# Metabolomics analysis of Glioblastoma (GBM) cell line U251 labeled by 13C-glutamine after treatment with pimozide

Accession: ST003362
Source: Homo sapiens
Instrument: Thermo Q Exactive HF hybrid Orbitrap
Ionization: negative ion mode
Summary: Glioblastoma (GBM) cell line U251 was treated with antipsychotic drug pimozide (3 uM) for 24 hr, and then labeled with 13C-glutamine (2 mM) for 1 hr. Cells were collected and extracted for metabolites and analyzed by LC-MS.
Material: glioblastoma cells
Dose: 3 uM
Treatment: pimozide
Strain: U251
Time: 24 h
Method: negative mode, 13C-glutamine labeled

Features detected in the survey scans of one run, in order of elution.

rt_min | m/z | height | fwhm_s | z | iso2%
1.33 | 578.013 | 1.6e6 | 1 | 2 | -
1.33 | 284.138 | 1.1e6 | 1 | - | -
1.33 | 191.105 | 1.1e6 | 2 | - | -
1.33 | 589.004 | 6.0e5 | 1 | 2 | -
1.33 | 279.121 | 5.9e5 | 2 | - | -
1.33 | 173.039 | 4.7e5 | 1 | - | -
1.33 | 332.059 | 3.6e5 | 2 | 1 | 41
1.33 | 258.038 | 3.5e5 | 3 | - | -
1.33 | 398.130 | 1.9e5 | 1 | - | -
1.33 | 113.989 | 1.7e5 | 1 | - | -
1.33 | 275.053 | 1.5e6 | 1 | 1 | 34
1.33 | 202.072 | 6.7e5 | 2 | - | -
1.33 | 659.040 | 5.1e5 | 1 | - | -
1.33 | 503.959 | 3.6e5 | 2 | - | -
1.33 | 607.912 | 3.4e5 | 1 | - | -
1.33 | 80.965 | 2.9e5 | 1 | - | -
1.33 | 159.078 | 2.8e5 | 3 | - | -
1.33 | 133.015 | 2.7e5 | 2 | - | -
1.33 | 169.986 | 1.8e5 | 1 | - | -
1.33 | 463.088 | 1.7e5 | 1 | - | -
1.33 | 225.985 | 1.7e6 | 1 | - | -
1.33 | 201.053 | 3.0e5 | 1 | - | -
1.33 | 593.503 | 2.4e5 | 1 | - | -
1.33 | 226.996 | 1.8e5 | 2 | - | -
1.34 | 152.986 | 1.3e6 | 1 | - | -
1.34 | 176.826 | 7.9e5 | 1 | - | -
1.34 | 138.953 | 6.2e5 | 1 | - | -
1.34 | 148.007 | 4.2e5 | 1 | - | -
1.34 | 527.447 | 1.8e5 | 1 | - | -
1.34 | 175.828 | 1.8e5 | 1 | - | -
1.34 | 465.981 | 1.3e6 | 2 | 1 | -
1.34 | 136.991 | 4.3e5 | 1 | - | -
1.34 | 108.996 | 2.2e5 | 1 | - | -
1.34 | 241.002 | 2.0e5 | 1 | - | -
1.34 | 508.924 | 1.8e5 | 1 | - | -
1.34 | 294.049 | 1.7e5 | 1 | - | -
1.34 | 533.451 | 3.8e5 | 3 | - | -
1.34 | 521.434 | 2.8e5 | 2 | - | -
1.34 | 651.098 | 2.3e5 | 1 | - | -
1.34 | 537.943 | 2.3e5 | 1 | - | -
